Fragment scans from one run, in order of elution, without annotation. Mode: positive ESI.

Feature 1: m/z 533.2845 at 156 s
121.097 51
160.075 84
167.070 35
177.057 146
207.060 48
260.137 29
271.062 31
303.084 76
531.109 27
533.285 999

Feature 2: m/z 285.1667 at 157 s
119.082 106
141.969 134
147.114 130
151.034 130
161.099 148
180.108 106
182.059 97
207.004 92
227.029 97
285.167 999

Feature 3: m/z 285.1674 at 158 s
95.084 64
97.064 52
107.067 52
135.002 40
165.089 50
174.978 38
195.099 58
215.047 40
268.262 54
285.166 999

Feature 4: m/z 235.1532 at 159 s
85.017 79
101.059 999
102.061 166
149.055 139
171.017 166
173.099 147
176.120 95
185.075 103
187.095 182
217.967 99

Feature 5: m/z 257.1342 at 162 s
107.078 80
115.048 30
137.060 69
173.038 32
197.120 43
203.147 56
239.159 50
239.186 71
244.998 41
257.133 999

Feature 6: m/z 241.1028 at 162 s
127.858 105
131.080 105
133.074 101
163.107 86
167.101 71
194.084 98
223.167 56
241.101 999

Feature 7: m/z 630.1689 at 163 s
153.016 314
177.055 162
303.087 999
331.100 127
377.049 119
419.058 127
449.142 132
465.142 143
475.101 123
476.114 270

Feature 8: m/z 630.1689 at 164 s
147.063 117
153.018 110
195.031 115
219.034 131
301.068 159
302.071 110
303.086 999
304.089 210
377.049 270
449.140 115

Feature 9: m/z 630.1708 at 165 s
153.016 241
177.054 261
303.085 999
304.090 180
331.102 160
359.044 170
377.052 142
476.115 213
477.123 163
630.171 156

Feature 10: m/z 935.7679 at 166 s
153.018 192
177.054 269
303.085 999
304.087 192
341.030 202
359.041 271
377.055 393
630.167 241
630.670 281
667.149 316

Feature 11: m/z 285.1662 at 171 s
91.050 44
97.063 61
99.043 40
107.045 52
149.047 36
177.057 69
197.121 61
220.173 46
265.068 40
285.166 999

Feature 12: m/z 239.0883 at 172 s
135.080 83
147.049 126
156.086 63
175.108 71
179.091 83
180.112 67
195.137 83
221.169 118
223.133 130
239.091 999

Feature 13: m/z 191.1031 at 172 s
90.064 143
105.066 72
106.988 110
133.099 105
146.913 72
149.039 191
150.017 124
167.055 96
167.147 153
191.102 999

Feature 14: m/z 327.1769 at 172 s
137.054 32
149.053 33
149.094 29
175.109 50
205.120 53
211.087 27
221.100 50
221.121 34
309.214 32
327.176 999

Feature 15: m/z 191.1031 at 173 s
87.079 38
111.041 43
117.088 62
124.999 52
139.001 34
167.056 129
169.049 51
169.969 36
180.072 45
191.104 999

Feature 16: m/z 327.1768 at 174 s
117.089 226
121.062 53
121.097 49
133.102 47
149.062 74
175.073 57
309.229 186
311.236 78
325.165 154
327.175 999

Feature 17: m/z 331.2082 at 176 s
329.193 436
331.209 999

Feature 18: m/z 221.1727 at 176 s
85.067 101
87.079 999
89.081 84
93.069 61
135.030 58
145.119 153
149.056 98
156.075 72
160.081 61
199.084 72

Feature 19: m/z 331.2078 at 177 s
329.193 335
331.208 999

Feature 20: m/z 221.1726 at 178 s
87.078 999
88.084 57
117.091 70
122.065 60
145.121 195
156.074 53
164.112 64
181.093 68
187.091 62
192.118 51

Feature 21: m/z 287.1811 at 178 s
98.969 24
135.043 25
187.110 31
187.131 24
197.009 30
251.150 24
270.051 26
285.074 32
285.167 100
287.182 999

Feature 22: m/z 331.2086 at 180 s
329.193 268
331.209 999

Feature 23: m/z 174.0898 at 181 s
81.068 84
95.085 90
100.085 104
134.058 104
138.130 90
144.062 94
153.067 101
154.078 146
155.141 115
174.091 999

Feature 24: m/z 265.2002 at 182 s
81.067 128
83.078 148
91.079 132
99.079 268
103.075 116
117.089 999
165.081 112
175.136 496
180.060 124
265.203 512

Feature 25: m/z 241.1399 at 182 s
147.038 51
158.110 25
163.074 45
163.111 29
177.956 38
203.102 48
205.009 27
205.826 29
237.928 23
241.140 999

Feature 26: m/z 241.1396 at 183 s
136.119 15
137.060 41
150.541 36
185.577 28
241.139 999

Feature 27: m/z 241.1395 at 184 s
97.060 31
100.048 36
117.088 71
145.071 61
147.118 33
173.081 45
215.119 38
219.017 42
236.084 33
241.139 999

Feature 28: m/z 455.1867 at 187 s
127.036 137
133.085 106
191.150 137
245.202 106
253.152 116
296.096 99
301.102 106
309.142 103
369.151 729
455.187 999

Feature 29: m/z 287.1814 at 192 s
105.030 38
157.100 44
177.054 41
201.113 38
233.008 43
245.071 40
259.114 52
271.168 41
285.166 49
287.182 999

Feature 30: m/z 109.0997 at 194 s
81.067 252
87.003 89
95.983 58
96.009 111
96.075 52
109.099 999

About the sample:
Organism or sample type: Citrus sinensis
MS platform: maXis 4G
Preparation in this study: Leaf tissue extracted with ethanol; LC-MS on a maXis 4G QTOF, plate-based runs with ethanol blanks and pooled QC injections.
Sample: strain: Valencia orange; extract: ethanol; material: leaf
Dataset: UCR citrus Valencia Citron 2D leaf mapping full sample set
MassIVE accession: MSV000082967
